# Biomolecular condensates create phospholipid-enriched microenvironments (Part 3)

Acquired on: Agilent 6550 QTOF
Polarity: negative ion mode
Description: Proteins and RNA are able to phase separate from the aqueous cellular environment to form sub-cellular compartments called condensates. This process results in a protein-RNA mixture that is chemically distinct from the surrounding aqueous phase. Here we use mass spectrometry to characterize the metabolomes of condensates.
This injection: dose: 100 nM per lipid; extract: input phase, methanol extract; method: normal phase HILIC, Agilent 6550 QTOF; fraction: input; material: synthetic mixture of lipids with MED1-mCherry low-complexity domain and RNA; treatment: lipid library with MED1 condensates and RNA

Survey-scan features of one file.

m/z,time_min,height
367.284,1.42,3.4e4
132.901,1.42,2.1e4
315.209,1.44,4.1e4
700.436,1.44,3.6e4
323.996,1.44,3.3e4
400.335,1.44,2.4e4
182.983,1.44,2.2e4
213.964,1.44,2.0e4
200.003,1.44,1.8e4
202.988,1.44,1.8e4
80.965,1.44,1.7e4
197.050,1.44,1.7e4
199.028,1.44,1.4e4
535.246,1.46,3.9e4
339.253,1.46,3.3e4
214.972,1.46,2.1e4
374.246,1.47,4.4e4
551.241,1.47,4.3e4
271.228,1.47,3.4e4
365.246,1.47,3.2e4
370.289,1.47,3.0e4
362.172,1.47,2.8e4
520.024,1.47,2.5e4
355.061,1.47,2.1e4
599.490,1.47,1.7e4
442.212,1.47,1.6e4
305.189,1.49,4.3e4
351.047,1.49,3.8e4
433.282,1.49,3.5e4
344.272,1.49,1.9e4
313.238,1.51,3.6e4
431.312,1.51,3.4e4
346.159,1.51,3.2e4
341.269,1.51,2.8e4
488.237,1.51,2.5e4
343.133,1.51,2.4e4
445.290,1.51,2.2e4
327.181,1.51,2.2e4
197.808,1.51,1.9e4
354.007,1.51,1.8e4
327.254,1.51,1.7e4
195.811,1.51,1.6e4
190.998,1.51,1.5e4
463.295,1.51,1.5e4
376.259,1.51,1.4e4
121.030,1.52,4.0e4
349.213,1.52,3.0e4
351.225,1.52,2.9e4
449.275,1.52,2.9e4
137.025,1.52,2.8e4
285.207,1.52,2.0e4
241.144,1.52,1.9e4
447.262,1.52,1.7e4
307.969,1.52,1.7e4
340.005,1.52,1.6e4
361.143,1.52,1.6e4
343.005,1.52,1.6e4
499.101,1.52,1.4e4
324.061,1.54,4.1e4
209.155,1.54,3.1e4
429.298,1.54,2.6e4
423.291,1.54,2.5e4
300.009,1.54,2.4e4
237.149,1.54,2.1e4
543.429,1.54,2.0e4
400.265,1.54,1.6e4
447.307,1.56,4.2e4
363.158,1.56,3.9e4
416.922,1.56,3.6e4
223.134,1.56,2.9e4
207.139,1.56,2.8e4
433.327,1.56,2.4e4
418.919,1.56,2.2e4
244.993,1.56,1.8e4
118.993,1.56,1.8e4
349.008,1.56,1.7e4
432.250,1.56,1.6e4
329.038,1.57,3.2e4
144.992,1.57,3.1e4
308.185,1.57,2.9e4
288.007,1.57,2.6e4
132.954,1.57,2.4e4
281.041,1.57,2.3e4
194.991,1.57,2.2e4
155.072,1.57,2.2e4
286.998,1.57,2.1e4
273.129,1.57,2.1e4
171.067,1.57,2.1e4
346.005,1.57,2.0e4
433.220,1.57,1.9e4
130.993,1.57,1.8e4
349.141,1.57,1.7e4
226.992,1.57,1.7e4
239.059,1.57,1.5e4
225.044,1.57,1.5e4
199.061,1.57,1.4e4
448.032,1.57,1.4e4
441.011,1.57,1.4e4
329.233,1.57,1.4e4
431.220,1.59,4.1e4
